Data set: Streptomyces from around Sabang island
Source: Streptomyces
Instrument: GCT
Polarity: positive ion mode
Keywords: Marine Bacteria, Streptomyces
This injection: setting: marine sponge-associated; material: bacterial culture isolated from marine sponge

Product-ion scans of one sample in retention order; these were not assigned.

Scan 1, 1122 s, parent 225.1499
91.049=0.38
93.064=0.12
95.061=0.11
97.060=0.14
103.050=0.13
105.068=0.70
106.072=0.07
107.074=1.00
108.080=0.11
109.073=0.22
111.074=0.20
113.094=0.08
115.050=0.19
117.067=0.23
119.082=0.37
120.084=0.07
121.089=0.11
133.063=0.39
135.085=0.10
137.058=0.08
147.110=0.12
161.130=0.07

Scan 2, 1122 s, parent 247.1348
92.042=0.12
93.054=0.09
95.079=0.04
95.993=0.04
103.055=0.10
105.066=0.11
106.068=0.08
107.090=0.06
109.115=0.04
110.986=0.07
115.051=0.15
120.043=1.00
121.052=0.18
123.103=0.05
126.054=0.04
130.070=0.06
132.076=0.04
135.072=0.04
141.058=0.05
145.101=0.05
155.056=0.05
169.001=0.04

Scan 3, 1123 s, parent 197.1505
101.004=0.15
105.061=0.29
106.059=0.18
107.058=0.27
108.070=0.46
109.080=0.48
117.060=0.17
118.055=0.16
119.077=0.20
120.063=0.22
121.074=0.42
122.079=0.45
123.090=0.81
132.060=0.20
133.073=1.00
134.073=0.28
135.090=0.82
136.107=0.16
147.087=0.12
150.146=0.13
153.099=0.15
177.145=0.28

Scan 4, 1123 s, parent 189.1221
92.043=0.24
95.007=0.28
103.050=0.47
105.071=0.66
107.082=0.68
109.066=0.27
109.120=0.24
110.060=1.00
111.055=0.19
115.055=0.23
116.079=0.21
119.087=0.45
126.032=0.26
127.047=0.20
128.053=0.41
130.061=0.47
133.060=0.24
143.068=0.33
145.097=0.22
146.074=0.21
150.099=0.26
161.104=0.20

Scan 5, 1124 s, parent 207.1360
91.052=0.45
101.049=0.20
103.051=0.66
105.063=1.00
106.068=0.19
107.084=0.90
109.065=0.19
110.041=0.16
118.053=0.19
119.080=0.26
121.000=0.15
121.062=0.32
123.040=0.19
125.092=0.27
128.056=0.28
130.054=0.28
131.065=0.15
133.064=0.45
134.098=0.19
135.073=0.21
146.084=0.39
150.094=0.34

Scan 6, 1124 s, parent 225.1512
91.048=0.44
92.053=0.05
93.064=0.13
95.072=0.21
97.060=0.14
103.050=0.16
105.068=0.69
106.071=0.07
107.075=1.00
108.082=0.09
109.079=0.14
111.070=0.16
113.094=0.08
115.053=0.19
117.067=0.25
119.080=0.39
121.091=0.17
133.065=0.39
135.082=0.12
137.059=0.05
147.108=0.12
161.130=0.10

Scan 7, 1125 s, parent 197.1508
91.048=0.27
98.057=0.78
104.039=0.25
106.073=0.48
107.050=0.27
108.083=0.37
109.101=0.72
112.015=0.21
115.032=0.24
119.085=0.52
121.068=0.21
122.073=1.00
123.090=0.34
124.106=0.37
127.036=0.22
133.096=0.48
134.080=0.63
135.089=0.44
136.087=0.22
141.063=0.25
146.083=0.30
149.106=0.44

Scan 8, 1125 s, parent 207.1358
91.053=0.35
95.077=0.35
102.041=0.19
103.056=0.40
105.071=0.32
107.083=1.00
108.089=0.33
109.065=0.43
111.069=0.18
115.050=0.55
116.081=0.19
118.063=0.16
119.070=0.47
121.089=0.28
122.094=0.38
128.104=0.16
130.064=0.84
131.055=0.33
133.072=0.53
135.090=0.16
144.078=0.17
147.115=0.34

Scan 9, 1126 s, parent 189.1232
91.050=0.30
91.922=0.09
92.056=0.16
102.044=1.00
103.045=0.99
105.056=0.28
107.074=0.35
110.054=0.28
111.061=0.17
115.053=0.40
116.043=0.17
117.050=0.68
118.060=0.13
119.117=0.20
128.050=0.63
130.057=0.29
133.049=0.19
134.092=0.17
144.081=0.16
145.078=0.18
164.036=0.16
175.061=0.22

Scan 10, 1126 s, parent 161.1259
57.972=0.02
84.948=0.23
98.003=0.25
101.889=0.17
103.049=0.19
104.063=0.11
105.063=1.00
107.051=0.17
117.069=0.55
119.080=0.23
120.081=0.15
122.043=0.20
122.094=0.17
130.054=0.14
133.092=0.06

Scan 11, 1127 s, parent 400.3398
98.093=0.54
99.094=0.11
105.066=0.05
107.082=0.04
109.097=0.04
119.082=0.04
121.097=0.04
126.124=0.15
131.082=0.04
133.098=0.07
143.082=0.03
145.098=0.07
147.114=0.06
150.125=0.03
157.098=0.09
159.113=0.08
382.308=0.06
383.312=0.04
398.131=0.03
398.345=1.00
398.789=0.03
400.345=0.36

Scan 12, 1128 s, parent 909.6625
398.340=0.70
399.343=1.00
400.345=0.40
401.349=0.05

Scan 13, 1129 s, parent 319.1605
94.060=0.09
96.037=0.32
101.024=0.11
105.061=0.13
107.097=0.11
110.054=0.11
120.038=0.62
128.991=0.10
130.062=0.10
143.071=0.10
147.089=0.17
171.097=0.08
263.108=0.16
281.109=0.13
289.136=0.23
302.178=0.09
303.161=0.12
304.152=0.09
306.044=0.09
308.033=0.13
317.161=0.23
319.165=1.00

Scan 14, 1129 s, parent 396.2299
95.079=0.03
98.093=1.00
99.093=0.03
105.066=0.06
107.082=0.06
109.098=0.08
117.065=0.03
119.081=0.06
121.097=0.06
126.124=0.24
131.081=0.07
133.098=0.11
143.082=0.04
145.098=0.10
147.114=0.11
150.125=0.05
157.098=0.15
159.114=0.13
171.114=0.03
175.111=0.04
382.309=0.17
383.314=0.04

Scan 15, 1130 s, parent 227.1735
91.048=0.69
92.052=0.16
95.073=0.31
97.059=0.25
98.092=0.12
103.049=0.22
105.066=0.68
106.073=0.14
107.073=1.00
108.082=0.13
109.078=0.14
111.073=0.19
113.090=0.16
114.089=0.70
115.050=0.31
117.067=0.28
119.080=0.43
121.080=0.09
125.054=0.09
133.068=0.20
147.112=0.12
154.159=0.21

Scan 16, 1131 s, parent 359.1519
105.076=0.01
120.046=0.01
146.053=0.01
257.115=0.01
258.110=0.01
313.158=0.01
315.128=0.04
317.122=0.01
319.135=0.01
329.185=0.01
331.160=0.01
339.132=0.01
341.146=0.15
342.147=0.01
345.108=0.01
347.141=0.01
357.163=0.01
359.155=1.00

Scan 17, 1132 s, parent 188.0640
89.038=0.08
90.031=0.05
101.030=0.09
102.043=1.00
103.044=0.20
105.049=0.06
107.044=0.06
108.042=0.08
109.061=0.06
110.056=0.40
111.059=0.11
115.049=0.12
117.054=0.58
126.028=0.10
128.050=0.24
129.054=0.38
130.062=0.14
133.049=0.05
145.055=0.08
160.067=0.18
165.040=0.07
171.092=0.06

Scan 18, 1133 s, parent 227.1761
86.089=0.10
91.048=0.19
95.059=0.07
97.062=0.08
98.092=0.31
103.048=0.06
105.069=0.15
107.067=0.26
109.063=0.07
110.092=0.09
111.087=0.05
113.032=0.13
114.089=1.00
117.065=0.07
119.072=0.09
121.091=0.06
126.091=0.05
133.065=0.12
135.096=0.04
154.159=0.37
182.154=0.09
227.175=0.11

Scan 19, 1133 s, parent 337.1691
92.044=0.10
120.043=1.00
121.045=0.09
319.165=0.26
320.167=0.06

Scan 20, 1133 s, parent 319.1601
96.038=0.06
98.090=0.05
103.049=0.10
111.071=0.07
119.079=0.07
120.052=0.12
121.038=0.05
131.067=0.06
135.053=0.08
145.072=0.06
151.049=0.06
156.049=0.05
158.106=0.06
176.073=0.05
239.071=0.06
271.099=0.06
300.104=0.06
301.116=0.06
305.152=0.07
317.148=0.05
317.260=0.10
319.163=1.00

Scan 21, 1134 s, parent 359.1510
121.062=0.05
261.090=0.07
315.129=0.31
331.167=0.14
341.147=1.00
342.157=0.11
345.094=0.07
347.154=0.05
357.165=0.09

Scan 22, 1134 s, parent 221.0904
91.043=0.16
93.050=0.11
95.005=0.10
95.071=0.09
99.016=0.14
102.092=0.08
104.047=0.22
112.020=0.31
113.025=1.00
114.032=0.14
115.045=0.09
117.055=0.16
120.044=0.60
121.050=0.10
128.056=0.10
129.077=0.07
135.083=0.14
140.039=0.09
143.072=0.08
144.046=0.37
159.064=0.08
188.079=0.10

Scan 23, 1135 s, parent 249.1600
91.046=0.44
92.048=0.30
93.047=0.29
98.086=0.24
103.055=0.29
105.065=0.83
105.970=0.39
107.045=0.63
110.978=0.31
115.048=0.91
121.053=0.65
123.043=0.30
129.055=0.43
130.073=0.33
133.052=0.29
138.092=0.32
140.042=0.37
154.074=0.25
167.082=0.25
169.123=0.29
174.047=0.40
247.125=1.00

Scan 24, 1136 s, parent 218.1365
83.967=0.12
91.048=0.20
93.064=0.18
95.043=0.11
105.054=0.25
109.070=0.15
111.040=0.23
112.019=0.10
115.051=0.43
116.053=0.17
117.055=0.20
118.067=0.15
120.043=1.00
121.043=0.09
128.060=0.56
129.063=0.11
130.063=0.11
131.074=0.14
136.072=0.11
139.033=0.11
148.034=0.09
158.105=0.10

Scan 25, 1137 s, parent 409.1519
108.044=0.20
120.044=0.06
126.053=0.08
132.040=0.03
136.037=1.00
137.042=0.06
154.047=0.09
160.040=0.06
178.051=0.07
261.076=0.06
279.098=0.28
280.103=0.04
303.154=0.02
347.116=0.02
349.136=0.02
367.157=0.03
391.147=0.16
392.156=0.02
407.234=0.04

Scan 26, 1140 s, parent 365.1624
92.044=0.08
102.046=0.03
120.042=1.00
121.043=0.09
130.029=0.03
132.045=0.03
147.054=0.03
148.040=0.25
149.044=0.02
319.164=0.46
320.168=0.05
329.155=0.02
337.178=0.03
347.157=0.28
348.166=0.08
349.178=0.02

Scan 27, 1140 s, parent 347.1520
91.048=0.13
105.069=0.22
108.056=0.12
120.041=0.17
121.062=0.21
133.098=0.15
147.051=0.12
268.128=0.14
287.135=0.14
291.151=0.12
299.108=0.19
315.180=0.41
316.177=0.12
317.113=0.41
318.113=0.11
329.204=0.21
330.191=0.17
331.207=0.14
333.095=0.11
335.121=0.25
336.120=0.24
345.227=1.00

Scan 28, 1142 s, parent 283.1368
94.060=0.45
98.053=0.31
105.061=0.46
106.065=0.42
107.042=0.27
109.021=0.24
109.098=0.31
115.061=0.61
116.060=0.64
117.067=0.29
122.054=0.53
128.061=0.25
128.106=0.41
130.057=0.26
140.038=0.62
142.058=0.25
144.083=0.37
145.075=0.24
244.127=0.27
267.142=0.29
281.123=1.00
283.134=0.90

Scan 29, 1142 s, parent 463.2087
105.063=0.07
120.052=0.06
259.141=0.28
260.148=0.07
269.136=0.07
286.157=0.07
287.133=0.15
305.093=0.04
308.999=0.05
312.132=0.10
317.115=0.05
326.152=0.05
375.187=0.87
376.192=0.22
385.158=0.05
387.151=0.05
403.180=0.30
446.194=1.00
447.195=0.29
448.196=0.06
461.223=0.11
463.208=0.19

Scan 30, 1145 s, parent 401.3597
98.092=0.38
99.096=0.07
126.129=0.03
398.337=0.09
399.342=1.00
401.357=0.88

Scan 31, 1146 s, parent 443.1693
100.997=0.04
120.049=0.04
136.075=0.03
138.127=0.03
146.066=0.04
283.117=0.04
293.093=0.03
304.128=0.03
309.080=0.11
318.102=0.06
324.126=0.04
337.123=0.03
366.146=0.05
371.122=0.04
380.335=0.04
382.199=0.03
410.119=0.04
425.184=0.11
426.129=0.05
427.181=0.04
441.218=0.10
443.176=1.00

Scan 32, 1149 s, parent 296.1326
93.057=0.28
103.056=0.21
115.053=0.57
116.055=0.20
117.063=0.33
125.068=0.43
128.056=0.57
129.066=0.16
130.061=0.98
143.069=0.53
144.078=1.00
145.076=0.48
154.071=0.86
155.063=0.22
169.080=0.25
263.121=0.20
267.147=0.49
268.133=0.25
277.099=0.38
278.142=0.21
279.108=0.33
294.121=0.27

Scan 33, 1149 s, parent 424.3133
105.074=0.03
106.060=0.02
108.049=0.02
117.067=0.02
131.080=0.02
133.085=0.02
134.095=0.19
135.102=0.05
136.108=0.05
145.094=0.02
157.097=0.02
269.096=0.02
271.202=0.02
278.108=0.02
317.118=0.04
335.123=0.06
345.117=0.03
363.119=0.03
390.268=0.02
406.311=0.19
407.310=0.06
424.318=1.00

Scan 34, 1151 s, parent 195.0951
89.030=0.18
90.043=0.23
91.045=0.21
98.002=0.20
98.044=0.28
101.012=0.17
102.034=0.25
102.941=0.19
107.069=0.18
110.083=0.38
115.053=0.83
116.047=1.00
117.058=0.70
118.062=0.42
119.139=0.23
122.064=0.36
133.086=0.20
136.049=0.18
137.060=0.31
141.139=0.21
163.142=0.19
164.071=0.18

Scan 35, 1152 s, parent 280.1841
91.047=0.15
94.059=0.11
95.078=0.21
96.082=0.23
105.071=0.25
107.041=0.13
109.079=0.19
111.043=0.15
121.026=0.13
123.078=0.11
126.029=0.12
126.087=0.25
130.063=0.24
131.079=0.10
133.073=0.14
140.060=0.12
144.087=0.20
147.085=0.14
169.019=0.10
262.176=1.00
263.132=0.15
278.189=0.29

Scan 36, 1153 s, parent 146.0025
97.005=0.28
99.054=0.40
103.048=0.31
112.021=0.61
113.034=1.00
114.031=0.70
115.056=0.26
118.882=0.04
126.030=0.54
130.063=0.27
144.044=0.47

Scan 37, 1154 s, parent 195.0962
84.952=0.42
91.049=1.00
93.062=0.52
97.034=0.71
98.079=0.51
101.003=0.38
105.929=0.50
107.093=0.62
109.067=0.78
115.056=0.94
116.046=0.36
116.104=0.33
117.057=0.68
118.062=0.54
122.079=0.42
124.062=0.45
130.055=0.56
133.081=0.77
137.092=0.38
146.051=0.49
152.021=0.42
152.131=0.48

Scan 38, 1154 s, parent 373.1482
105.067=0.38
111.074=0.11
117.062=0.12
122.032=0.10
129.050=0.10
130.060=0.10
141.995=0.12
157.021=0.11
295.050=0.16
297.140=0.10
313.129=1.00
314.138=0.21
315.156=0.13
328.148=0.10
329.138=0.29
331.160=0.13
340.201=0.10
346.164=0.11
347.138=0.37
354.171=0.15
356.087=0.10
371.216=0.47

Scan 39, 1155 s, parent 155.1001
51.837=0.07
93.230=0.06
95.081=1.00
102.087=0.39
108.444=0.16
130.053=0.45
140.515=0.17
142.514=0.08

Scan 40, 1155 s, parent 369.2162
105.062=0.02
107.061=0.02
109.041=0.02
110.056=0.03
121.083=0.02
124.041=0.02
132.051=0.03
134.068=0.03
144.040=0.04
151.063=0.02
273.074=0.02
289.078=0.02
291.147=0.02
308.096=0.02
310.106=0.02
336.143=0.02
337.153=0.02
349.125=0.03
351.200=0.04
352.147=0.03
367.204=0.26
369.220=1.00

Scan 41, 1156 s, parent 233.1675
90.043=0.20
93.057=0.23
103.047=0.70
104.046=0.21
105.038=0.24
106.045=0.30
111.074=0.23
115.049=0.91
117.049=0.75
118.055=0.30
119.073=0.20
120.077=1.00
121.140=0.22
131.061=0.41
132.080=0.25
135.110=0.19
146.055=0.19
155.065=0.23
176.104=0.20
185.126=0.24
203.082=0.21
216.147=0.22

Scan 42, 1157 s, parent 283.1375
89.020=0.60
91.049=0.56
93.061=0.65
97.072=0.59
106.994=0.54
110.059=0.62
112.037=0.54
115.045=1.00
123.044=0.67
130.068=0.52
131.072=0.52
135.118=0.61
145.067=0.56
149.145=0.58
154.071=0.52
157.090=0.64
160.086=0.66
167.063=0.53
263.180=0.69
265.079=0.72
265.147=0.98
281.117=0.88

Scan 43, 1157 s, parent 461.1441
120.076=0.11
261.160=0.12
283.148=0.08
296.089=0.06
298.121=0.11
329.073=0.06
359.162=0.35
360.168=0.08
383.170=0.08
385.153=0.08
402.145=0.06
415.183=0.06
420.246=0.21
429.139=0.08
431.166=0.07
433.163=0.07
443.129=0.07
444.278=0.11
445.175=0.07
446.184=0.09
458.210=0.07
459.181=1.00

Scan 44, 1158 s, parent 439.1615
92.043=0.14
93.050=0.10
109.051=0.14
111.052=0.10
120.044=0.61
121.063=0.42
122.060=0.18
130.059=0.15
136.039=0.12
249.082=0.16
277.081=1.00
281.119=0.27
309.102=0.56
325.140=0.11
333.088=0.12
363.103=0.13
389.144=0.32
392.260=0.12
406.265=0.19
407.146=0.41
421.138=0.11
437.198=0.41

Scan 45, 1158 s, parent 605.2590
283.145=0.41
298.128=0.21
299.107=0.42
303.139=0.20
317.112=0.49
335.124=1.00
336.132=0.25
343.155=0.20
344.141=0.28
345.122=0.95
346.113=0.36
347.092=0.38
348.121=0.27
359.151=0.23
360.103=0.22
363.114=0.81
364.132=0.30
377.115=0.20
378.123=0.21
407.129=0.24
602.281=0.35
603.280=0.23

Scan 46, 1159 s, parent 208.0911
91.049=0.32
93.051=0.66
101.021=0.17
103.055=0.27
105.057=0.22
106.064=0.46
106.995=0.14
108.072=0.70
115.054=1.00
116.058=0.28
117.058=0.64
118.063=0.23
119.075=0.15
120.057=0.14
126.045=0.19
128.045=0.18
129.058=0.22
130.063=0.38
131.066=0.17
144.080=0.99
146.063=0.43
162.090=0.50

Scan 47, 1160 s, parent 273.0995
91.049=0.07
92.043=0.04
103.040=0.03
105.069=0.10
107.055=0.05
110.048=0.04
115.052=0.11
116.078=0.06
117.056=0.08
120.041=0.04
121.072=0.05
123.096=0.04
128.051=0.10
130.062=0.08
135.082=0.04
154.064=0.05
167.062=0.05
195.139=0.05
255.104=0.05
256.099=0.14
271.086=0.07
273.100=1.00

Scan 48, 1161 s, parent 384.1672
105.070=0.10
108.041=0.12
136.035=0.29
136.968=0.20
144.081=0.09
154.984=0.13
164.049=0.10
172.994=0.31
266.983=0.15
305.092=0.13
308.175=0.51
308.971=1.00
326.975=0.11
333.232=0.08
335.089=0.13
347.160=0.26
354.166=0.20
355.160=0.09
365.125=0.11
382.165=0.23
382.340=0.11
384.172=0.65

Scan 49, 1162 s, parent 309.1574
91.052=0.02
94.025=0.04
95.084=0.02
100.075=0.05
103.046=0.01
117.045=0.02
118.058=0.02
119.070=0.01
120.049=0.01
121.093=0.03
132.078=0.01
135.054=0.01
136.065=0.02
145.055=0.01
150.068=0.01
196.094=0.01
267.066=0.01
290.176=0.02
292.108=0.01
292.157=0.01
307.152=0.02
309.157=1.00

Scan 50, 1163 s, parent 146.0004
112.018=0.30
113.030=0.56
114.048=0.65
121.063=0.04
126.035=1.00
127.054=0.27
128.025=0.34
131.053=0.64
137.010=0.34
144.054=0.58

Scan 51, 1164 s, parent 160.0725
49.960=0.09
103.042=0.43
105.071=1.00
115.053=0.92
117.050=0.36
118.061=0.27
123.069=0.07
130.058=0.63
131.062=0.68
132.078=0.32
142.060=0.27
144.056=0.12
151.813=0.06
158.060=0.28

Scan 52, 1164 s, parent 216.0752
91.051=0.39
92.046=0.21
95.070=0.07
99.021=0.07
102.027=0.10
105.052=0.07
107.039=0.07
108.042=0.09
109.107=0.12
110.984=0.07
115.055=0.07
116.057=0.10
117.063=0.11
118.062=0.43
120.041=1.00
121.049=0.16
125.040=0.08
130.080=0.09
136.077=0.11
145.070=0.11
146.007=0.08
191.076=0.11

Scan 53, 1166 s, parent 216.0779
91.049=0.41
92.041=0.24
102.026=0.08
105.062=0.30
107.049=0.09
109.091=0.09
110.066=0.08
111.113=0.16
116.050=0.46
117.052=0.39
118.063=0.22
120.042=1.00
125.009=0.09
127.034=0.12
129.065=0.13
134.057=0.15
138.055=0.13
145.079=0.12
146.117=0.10
154.061=0.14
157.099=0.10
168.084=0.07

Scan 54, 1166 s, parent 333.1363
104.047=0.15
105.058=0.07
110.052=0.04
120.041=0.29
121.055=0.05
129.045=0.16
130.029=0.27
131.058=0.69
132.046=1.00
133.043=0.11
143.058=0.04
147.055=0.93
148.059=0.07
187.059=0.07
249.084=0.06
271.111=0.04
289.118=0.13
290.127=0.07
300.124=0.07
315.136=0.39
316.138=0.07
331.203=0.37

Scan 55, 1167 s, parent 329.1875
91.050=0.31
105.059=0.39
106.064=0.32
107.082=0.22
130.058=0.28
132.040=0.46
137.089=0.23
147.083=0.20
269.168=0.23
281.151=0.21
285.134=0.20
287.149=1.00
288.160=0.25
297.146=0.20
299.151=0.29
300.139=0.23
310.113=0.41
311.194=0.25
312.135=0.41
312.244=0.30
315.131=0.46
327.153=0.86

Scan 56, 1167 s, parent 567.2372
103.051=0.31
105.060=0.30
107.058=0.32
120.045=0.34
144.058=0.31
147.086=0.68
157.033=0.33
277.129=0.59
307.159=0.33
308.166=0.51
313.117=0.44
328.153=0.90
335.187=0.55
342.162=0.32
368.125=0.37
384.175=0.34
403.137=0.50
431.107=0.49
506.282=0.33
538.206=0.33
564.223=0.38
565.291=1.00

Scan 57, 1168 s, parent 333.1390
92.043=0.01
104.047=0.05
105.037=0.01
116.045=0.01
120.042=0.06
129.044=0.02
130.032=0.06
131.057=0.22
132.044=0.36
133.047=0.04
143.061=0.02
147.055=0.35
148.056=0.05
187.053=0.03
289.117=0.02
315.133=0.09
316.131=0.02
331.073=0.01
331.207=0.02
333.144=1.00

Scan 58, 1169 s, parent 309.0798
100.069=0.02
117.061=0.03
118.065=0.04
145.075=0.06
180.087=0.04
192.091=0.02
205.075=0.04
206.090=0.03
263.080=1.00
264.081=0.20
265.096=0.03
281.091=0.70
282.093=0.11
291.074=0.19
292.081=0.02

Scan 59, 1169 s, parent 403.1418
94.066=0.04
98.094=0.12
99.089=0.04
105.067=0.04
115.050=0.04
120.048=0.04
121.028=0.04
139.067=0.04
155.157=0.04
240.116=0.06
265.089=0.05
267.066=0.09
324.951=0.14
326.095=0.04
337.103=0.04
371.195=0.04
375.147=0.18
384.181=0.04
384.265=0.04
387.208=0.04
400.354=0.13
401.355=1.00

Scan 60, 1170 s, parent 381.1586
102.054=0.02
105.068=0.02
108.044=0.33
109.048=0.04
120.040=0.02
126.051=0.16
136.038=1.00
137.039=0.06
146.020=0.03
148.051=0.02
154.047=0.16
164.030=0.08
237.083=0.04
265.079=0.17
283.095=0.04
303.132=0.03
335.161=0.26
336.177=0.05
363.153=0.27
364.157=0.05
365.140=0.03
379.202=0.05
